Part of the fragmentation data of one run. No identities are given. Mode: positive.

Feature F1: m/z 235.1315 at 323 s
84.9600 97
98.9877 76
114.0667 83
124.0457 81
125.0271 71
126.0288 100
131.0018 145
135.0847 64
140.9973 67
141.0291 55
152.9741 69
157.0206 74
164.9901 69
176.0204 78
177.0106 81
189.0424 93
195.0208 62
202.9730 74
207.0505 90
210.9614 93
235.1303 999

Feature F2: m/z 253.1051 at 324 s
84.9607 60
94.0413 140
98.9790 83
112.0231 59
121.0260 52
121.0628 91
123.0430 999
133.9112 69
135.0082 52
135.1194 89
137.0606 166
143.9983 59
149.0173 69
164.0392 72
164.0762 87
165.0519 103
165.0867 86
167.0203 60
175.1120 58
177.0064 59
179.0709 593
180.0781 128
181.0105 80
196.0602 55
206.0896 83
231.0187 63
236.1776 53
253.1028 447

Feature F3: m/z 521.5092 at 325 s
115.9594 195
123.0421 177
159.0314 133
192.8872 150
195.0093 150
208.0180 150
238.0581 150
270.8690 168
277.9596 146
295.0001 217
302.8357 199
304.9533 137
321.1938 137
342.9234 177
386.4748 168
389.7717 159
406.0835 141
442.4808 181
454.9440 230
457.0670 217
460.4926 168
474.7992 141
479.9776 150
495.9902 150
498.4906 504
507.4914 999
507.9941 451
516.9891 199

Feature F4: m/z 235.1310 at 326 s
85.0636 65
116.9710 91
131.0007 130
134.9643 72
137.0935 82
145.8681 63
148.0546 52
149.0122 72
151.9878 106
153.0210 104
158.9889 63
159.0085 78
163.0212 72
166.9433 48
166.9813 113
170.0418 78
170.9368 65
174.9954 67
177.0390 124
183.9112 56
195.0206 82
196.0122 48
204.0611 59
207.9483 61
210.9940 76
217.0349 78
223.9630 130
235.1312 999

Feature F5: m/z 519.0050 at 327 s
131.0050 162
163.1169 141
172.0017 222
200.0423 166
200.9998 154
239.0430 149
266.0271 158
268.9150 162
311.1783 154
316.9100 141
321.9281 239
329.2035 162
339.9812 184
341.7952 149
351.1469 158
372.0401 137
395.4751 166
395.9917 145
425.2163 158
465.2513 205
472.0262 192
480.4913 179
495.1736 145
498.5009 645
507.4975 999
508.0019 248
508.8813 188
517.0038 145

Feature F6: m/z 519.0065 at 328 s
95.0116 164
144.9572 159
177.0119 182
212.9593 236
229.9128 286
249.9219 159
250.8785 200
259.9248 173
272.9840 164
299.9221 281
303.1194 159
304.9763 173
344.9745 154
381.9424 209
383.0449 177
404.4930 150
435.7916 168
436.9296 164
439.0851 164
451.4556 213
452.9394 154
468.9377 195
472.1736 177
482.5147 154
498.4976 313
507.4930 999
508.0123 209
516.5007 186

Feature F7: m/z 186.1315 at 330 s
75.0276 140
127.0933 164
145.1062 349
146.1042 68
163.1162 999
163.9398 60
181.1258 390
181.9482 41
186.1309 187

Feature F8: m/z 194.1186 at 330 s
107.9605 146
109.9590 63
112.9883 40
116.0794 95
116.9494 80
121.0395 95
131.0471 103
135.0433 353
138.0649 247
146.0551 109
150.0629 129
151.9521 129
152.9577 75
153.9507 75
161.0059 55
163.0056 98
166.9904 92
169.0003 89
169.9592 92
170.0267 69
170.9562 69
171.9620 158
176.0296 118
179.9845 158
182.9913 100
186.9530 100
190.0613 118
194.1206 999

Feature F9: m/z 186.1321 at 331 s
75.0272 90
127.0941 231
145.1054 208
163.1155 999
163.9396 57
164.1179 111
181.1260 279
181.9494 88
186.1299 170

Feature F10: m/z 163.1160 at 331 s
86.0039 806
97.9923 596
98.9759 614
102.0137 614
107.0184 771
110.0417 543
114.9523 579
115.0552 631
116.9671 596
117.0706 999
121.9770 526
123.0164 719
128.0550 894
129.0485 631
137.0586 771
139.0308 508
139.0684 771
139.9845 596
140.0293 491
141.0246 666
145.0670 876
145.1039 806
147.0845 666
148.9914 579
149.0657 631
150.0379 701
159.0157 561
161.0592 614

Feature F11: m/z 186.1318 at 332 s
75.0283 87
127.0940 99
145.1061 180
146.1094 57
163.1161 999
163.9416 49
164.1186 127
181.1270 440
181.9521 79
186.1324 216

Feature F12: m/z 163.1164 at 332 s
75.0254 134
84.9598 197
89.0163 210
103.0592 356
104.0105 115
107.0308 261
110.0414 242
115.0579 165
117.0394 331
118.9907 95
122.0213 204
123.0445 585
128.0547 159
131.0358 191
134.9778 191
136.9753 165
137.0542 598
138.0517 274
139.9876 140
140.0585 452
144.9819 121
145.0673 216
146.0626 395
149.0634 999
151.0668 229
152.9912 280
160.0690 305
163.1165 318

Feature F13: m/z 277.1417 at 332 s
96.9905 80
97.0638 72
114.9539 53
132.9839 57
149.0212 86
163.0095 98
164.8812 59
164.9858 70
167.0170 100
178.0200 98
190.8923 45
191.1038 45
194.0108 55
201.0163 70
210.0444 74
210.0753 49
214.8645 62
219.0691 45
226.9768 57
229.0118 55
236.0256 47
237.1059 59
247.0645 78
249.0802 78
249.0986 70
253.0876 64
264.9781 45
277.1431 999

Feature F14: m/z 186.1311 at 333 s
75.0272 116
77.0073 46
79.0216 48
99.0620 43
107.0537 64
127.0936 147
145.1040 251
146.1046 46
163.1156 999
164.1162 184
181.1276 455
181.9502 96
182.1297 94
186.1311 194

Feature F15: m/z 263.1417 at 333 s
107.9970 216
118.0774 169
120.9813 212
123.1137 130
132.9724 138
143.0006 138
143.9953 160
145.0610 177
149.0084 195
150.0187 156
157.0017 138
158.0507 208
162.0047 229
167.0576 125
168.0276 199
169.0905 221
172.9921 307
176.0266 177
187.0730 182
189.9793 130
191.0232 177
200.0981 999
204.0947 182
205.1208 143
209.1026 143
220.9574 143
231.1453 164
241.0926 268

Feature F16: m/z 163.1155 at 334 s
77.0055 89
95.0111 135
98.0120 92
107.0204 99
107.0720 71
109.0186 105
111.0373 97
113.9632 84
116.9700 84
116.9904 94
119.0468 161
121.9646 112
122.0165 82
128.0522 377
131.9792 84
137.0150 79
137.0562 719
138.0557 178
139.9814 110
140.0390 79
140.0661 319
140.9726 82
148.9249 71
149.0644 999
151.0690 262
153.0569 99
154.0484 130
160.0741 321

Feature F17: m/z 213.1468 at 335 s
104.9891 42
123.0820 68
126.9809 19
127.9734 49
131.0386 56
131.9274 188
134.9663 54
143.9694 49
143.9992 132
146.0145 49
149.9394 184
149.9876 73
157.0228 87
158.9255 57
159.0419 61
162.0118 111
165.9324 45
167.1557 76
168.0179 92
172.9512 108
175.0343 42
181.1293 68
188.9700 104
193.0538 78
206.9789 50
207.9669 49
213.1472 999

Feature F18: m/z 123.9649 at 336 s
79.0554 146
81.9354 58
84.9590 246
95.0489 314
99.9477 194
110.0375 288
113.9629 209
113.9952 63
123.9672 999

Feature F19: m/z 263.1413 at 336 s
99.0817 128
118.0113 140
124.0085 137
125.0048 100
125.9657 93
127.9772 140
131.0049 131
138.9903 143
144.0650 159
154.9823 100
158.0497 159
161.8986 109
169.0094 93
180.9666 121
181.0244 193
191.0221 96
191.0944 249
196.0943 96
198.0710 131
200.0990 999
201.0419 125
209.1003 81
221.0583 93
230.0364 125
239.0787 100
240.8639 87
250.9355 118
255.0924 90

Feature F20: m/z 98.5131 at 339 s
78.0020 122
79.0077 176
84.0146 142
87.0053 471
88.0033 196
88.0248 640
88.9556 108
90.9458 129
95.0076 119
96.0094 999
96.1269 68
97.0099 135

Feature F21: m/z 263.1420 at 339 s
85.0665 150
113.0608 159
116.0087 172
124.0026 221
125.0119 234
131.0095 230
136.9323 172
154.0045 159
158.9321 133
163.0259 164
169.0573 181
172.9920 314
173.9893 128
176.9108 141
178.9470 168
186.9405 177
191.0972 451
193.0336 239
197.0296 141
200.0991 999
206.9243 256
206.9716 159
219.8546 128
221.0957 203
222.0746 141
229.9835 186
244.9774 181
263.1421 477

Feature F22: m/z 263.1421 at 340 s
116.0053 118
118.9920 155
121.0150 140
125.0107 128
131.0636 118
133.9710 118
149.0547 134
154.9838 228
156.0019 140
156.9953 161
157.0196 173
158.0505 200
158.9327 164
163.9947 134
168.0586 118
172.9951 228
180.0239 118
196.9554 118
199.9466 121
200.0999 999
207.1123 118
223.0393 152
227.9669 131
238.1090 182
241.0185 188
241.0973 316
248.0920 134
255.0911 125

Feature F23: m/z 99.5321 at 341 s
88.0252 961
90.9486 446
96.0095 999

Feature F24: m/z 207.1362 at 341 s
83.0072 69
84.9609 439
120.0051 175
122.0485 137
125.9851 179
127.0231 229
130.9974 99
133.0519 160
137.0085 92
137.0548 156
143.9951 69
145.1005 137
149.0131 126
155.9401 130
156.0107 130
163.1135 107
167.0239 156
179.0348 80
187.0790 118
191.1125 156
192.0734 195
195.1114 126
202.9560 114
207.1365 999

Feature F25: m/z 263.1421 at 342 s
109.1040 136
115.9527 114
130.9337 93
130.9987 93
138.9895 87
144.9923 93
155.0313 122
157.0000 166
158.0501 122
160.9938 109
166.9777 87
166.9973 73
175.0305 87
182.9524 109
190.0869 73
193.0040 106
200.0970 999
201.0394 87
201.0955 101
205.1248 106
218.9675 98
220.1143 131
229.8574 82
241.0506 101
241.0947 131
242.0906 82
244.0444 73
247.2466 106

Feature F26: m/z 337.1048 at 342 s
91.9175 120
131.0010 152
141.0238 84
142.9328 86
149.0109 79
166.0624 81
168.9038 71
168.9767 66
171.0327 84
173.0876 88
177.0232 107
204.1381 90
206.9991 66
208.9872 84
249.1503 79
250.9388 69
253.9686 124
261.0574 73
263.1473 79
264.1452 96
265.0855 75
277.1374 66
281.1089 94
306.9562 84
312.9197 111
315.0147 75
326.0103 81
337.1054 999

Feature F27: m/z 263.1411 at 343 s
84.9579 173
93.0389 199
114.9518 138
114.9985 294
116.0090 160
121.9651 143
124.0068 216
125.0241 160
133.9334 138
134.9303 151
138.9856 208
149.0058 177
159.0518 199
174.9995 182
178.0213 208
183.0124 221
185.0715 134
200.0990 999
202.1857 125
203.0525 169
209.1035 147
218.9888 143
221.0767 160
223.0496 138
226.0676 173
239.0419 199
241.0997 255
256.0889 125

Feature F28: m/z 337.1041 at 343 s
93.0743 135
111.0804 231
115.9530 148
121.1030 192
131.0014 122
149.0149 126
159.0109 122
167.0195 148
181.0562 144
185.0059 153
186.9908 135
188.0340 209
188.9766 148
192.8918 122
208.8974 227
221.0245 135
245.0733 135
253.1159 122
255.0968 166
256.9902 131
265.0865 126
292.1282 157
295.0241 144
296.9030 140
313.2030 131
315.9140 166
335.1903 131
337.1091 999

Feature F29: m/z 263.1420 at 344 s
80.9475 63
84.9652 87
98.9891 80
116.0048 104
121.1017 82
126.9693 76
131.0383 67
138.9894 84
140.9983 87
149.0513 63
157.0081 151
160.9897 102
164.1209 65
170.0101 84
172.9927 102
181.0053 71
186.0057 76
191.0993 212
199.9606 84
200.1002 999
201.0898 106
207.0513 69
209.1030 78
219.0963 91
232.0398 71
241.0025 74
245.0288 78
261.0233 74

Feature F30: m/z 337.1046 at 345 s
125.9960 49
139.1095 87
151.0999 93
160.9189 51
165.0082 100
189.0411 62
199.0276 67
199.8251 78
211.8613 40
213.0928 49
214.8973 136
218.9574 69
223.0490 58
225.9333 33
228.9969 93
245.0603 78
248.0565 65
254.9223 51
257.0677 98
262.8970 42
265.0760 89
292.8890 78
310.8803 73
313.2000 87
315.0134 62
331.2128 73
335.2112 73
337.1072 999

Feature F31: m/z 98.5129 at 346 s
77.9995 320
82.9969 156
85.0293 148
87.0050 659
88.0250 183
96.0100 999

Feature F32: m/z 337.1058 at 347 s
98.9346 111
116.9885 108
117.9598 140
163.0094 118
172.9265 114
183.0311 108
190.0465 104
193.0059 108
201.0555 124
209.0854 111
211.8868 108
234.9362 98
244.0143 98
252.0218 134
252.9595 108
261.0327 157
265.0581 134
271.0573 108
273.9975 108
276.9956 160
286.9473 95
292.0930 144
302.8142 131
319.1437 134
326.2433 118
326.3757 101
332.2157 101
337.1067 999

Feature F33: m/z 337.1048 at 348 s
111.0831 126
120.8939 136
140.0681 114
143.1615 162
149.0111 143
167.0247 175
173.0078 101
196.9147 97
198.9955 107
203.0615 88
226.0438 136
228.1273 130
230.9050 130
232.0757 120
243.0519 133
258.0536 117
272.9995 110
273.0452 101
273.1032 101
276.1382 149
277.9586 136
278.1419 182
284.0930 97
295.0667 130
315.1584 114
320.1584 130
331.2181 146
337.1012 999

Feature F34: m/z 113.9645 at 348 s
83.0436 124
91.0031 635
92.0002 290
99.0060 124
100.0053 345
100.9429 139
113.9641 999

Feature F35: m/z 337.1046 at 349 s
139.0759 74
148.9878 58
158.0180 66
166.8632 55
188.9601 48
194.1359 61
203.0218 71
221.0163 59
229.0401 82
231.9488 61
233.8513 66
246.9160 115
247.0514 53
254.0128 64
260.8491 74
262.9007 50
272.9411 69
276.9511 69
278.9604 67
291.0818 58
299.0146 53
301.0450 88
303.1125 74
305.1113 51
319.8976 59
323.0852 66
331.2215 123
337.1066 999

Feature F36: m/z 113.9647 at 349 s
90.9497 537
91.0011 969
101.0043 291
101.0622 45
103.0130 112
113.9643 999

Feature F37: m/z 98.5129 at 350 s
77.9995 227
87.0050 606
95.0292 210
96.0090 999

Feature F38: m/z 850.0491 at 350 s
170.8923 73
228.9046 53
234.9659 69
244.9155 55
301.9630 64
319.9536 57
328.9629 70
367.9286 64
489.7156 63
490.8199 60
492.8647 60
525.2418 73
526.2437 55
549.9461 63
580.5350 55
586.9980 61
592.0147 60
604.8560 57
640.9722 64
675.9842 66
694.9683 55
696.3187 61
731.1566 69
807.7916 64
807.9981 999
809.0077 246
810.0114 105
850.0469 168

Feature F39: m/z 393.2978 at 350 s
131.0022 125
184.9924 102
187.0159 125
195.0163 153
203.0067 135
216.8633 163
220.0184 246
223.0593 158
224.9337 149
239.0220 130
243.0245 167
250.9046 167
271.0434 112
284.9615 116
286.9627 135
300.9305 181
302.9999 228
308.9192 256
311.9166 112
313.1102 167
314.8959 144
322.1057 158
327.1758 172
356.9956 130
369.1667 149
389.1616 190
391.1671 125
393.3004 999

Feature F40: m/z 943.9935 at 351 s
140.9647 126
176.0387 96
241.9335 103
254.9692 149
308.9139 126
321.9474 134
325.7608 153
388.9198 92
390.1656 153
400.8737 126
441.9204 111
450.6924 100
470.9604 107
480.9029 134
486.6586 92
498.6840 172
516.9442 88
521.0031 122
525.9070 107
541.7583 84
566.9586 107
577.7908 115
694.6985 188
702.3378 130
751.9705 115
829.1830 107
838.2932 191
943.9908 999

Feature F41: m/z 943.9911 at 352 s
145.0251 109
145.1000 117
158.0310 88
228.1605 99
267.8467 141
293.0375 201
325.3928 176
367.9276 198
462.3298 92
466.8018 145
512.8607 113
514.8063 95
563.7814 102
619.9560 95
642.8446 117
697.5564 88
710.6790 88
724.7950 120
735.3824 176
737.5344 102
753.9100 113
754.2565 127
767.9382 180
806.0663 124
810.0284 92
851.9274 117
923.8743 92
943.9916 999

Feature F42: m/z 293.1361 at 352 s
115.9691 123
125.0249 112
128.9858 94
141.0502 156
149.0141 132
162.9982 126
163.0738 212
170.9119 94
172.9048 88
176.0093 94
177.0817 79
178.9906 141
181.0800 106
191.0387 123
204.0304 220
205.0839 120
211.0977 82
217.9876 88
220.0509 82
224.0406 79
224.9924 150
229.9370 135
233.0805 88
252.9795 82
259.1310 91
270.9119 112
280.9908 135
293.1392 999

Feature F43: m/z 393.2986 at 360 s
81.0703 79
128.9668 101
131.0092 105
171.9168 101
177.0854 81
210.0730 84
212.9358 81
213.0487 89
217.0334 81
218.8651 74
237.1075 79
260.0594 101
269.9285 74
289.9811 110
315.0761 74
337.0441 98
337.1643 84
340.0629 115
341.8655 122
344.0249 125
345.3567 113
348.9991 74
349.0815 103
352.9163 151
357.8696 84
366.4203 93
391.2047 74
393.2993 999

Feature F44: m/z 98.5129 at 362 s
79.0173 44
85.9811 125
87.0067 540
88.0055 121
88.0249 279
89.0203 158
89.8620 107
90.0943 62
96.0103 999
97.0113 180

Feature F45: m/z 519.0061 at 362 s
139.0054 112
150.9711 252
193.0157 150
220.1972 133
229.9387 167
245.9774 147
247.0847 181
252.0597 157
265.1065 109
285.0981 112
307.8826 119
321.0997 119
323.9808 126
359.1193 167
371.4114 116
395.4828 133
407.0268 150
419.6861 133
427.8499 112
430.8734 112
432.3568 157
451.9983 147
453.1216 164
468.0391 109
498.4998 222
507.4297 123
507.4988 999
507.9979 130

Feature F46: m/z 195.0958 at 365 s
80.0271 300
81.0696 462
89.0601 999
109.0997 512
133.0846 350
133.9275 375
135.0434 437
137.0961 674
138.0695 337
139.0535 475
148.8995 287
149.0105 425
152.9583 462
153.9566 462
154.9637 375
170.9660 450
171.9601 412
172.9495 450
173.0085 462
176.0490 312
190.9559 500

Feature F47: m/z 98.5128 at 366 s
79.0158 61
80.0580 76
82.9950 69
87.0054 256
87.0811 116
88.0247 127
96.0105 999

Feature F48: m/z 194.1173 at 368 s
82.9435 80
84.9609 69
99.9853 69
107.0490 56
107.9606 143
109.9603 67
112.0322 92
129.0636 60
130.0741 71
133.0989 60
135.0440 67
138.1317 71
145.9809 85
149.0139 121
151.9496 143
153.9505 132
156.0040 89
161.9876 120
164.9878 71
169.9625 62
170.9620 107
171.9626 89
171.9846 63
172.0949 96
180.9087 72
191.0226 94
191.9728 67
194.1196 999

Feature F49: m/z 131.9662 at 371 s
83.9988 105
84.9619 47
89.0019 144
90.9067 180
97.0113 228
99.0148 108
105.0382 103
106.0331 100
112.0303 358
112.9919 105
117.0408 92
117.9495 122
121.9678 999
122.0194 283
126.9264 117
126.9988 94
131.9644 147

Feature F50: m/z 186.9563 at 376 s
83.0858 94
84.0141 124
84.9582 127
89.0429 146
95.0876 98
105.9358 85
109.0674 247
113.9640 133
118.9621 114
124.1232 88
127.0411 111
128.9495 211
134.9627 101
144.9963 120
145.1059 101
145.1239 72
145.9273 172
146.9613 120
147.1015 130
163.1169 999
163.9415 293
164.1138 130
174.0683 143
178.0405 130
181.1260 573
181.9482 329
182.1229 140
185.1172 130

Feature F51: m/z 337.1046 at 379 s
80.9483 83
119.0881 98
123.0451 85
130.9979 98
154.0299 73
169.8953 90
188.9566 105
207.0387 78
209.0767 146
248.0998 90
249.1066 100
249.1276 133
255.8875 90
261.0843 113
280.9461 123
290.8855 88
297.1068 88
298.0658 90
303.9241 113
307.8674 128
312.9617 88
319.0694 75
322.9767 98
331.2157 75
335.1809 118
335.2243 128
335.3232 103
337.1058 999

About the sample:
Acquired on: maXis 4G
Run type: blank
Project: Nobel twin study blood plasma
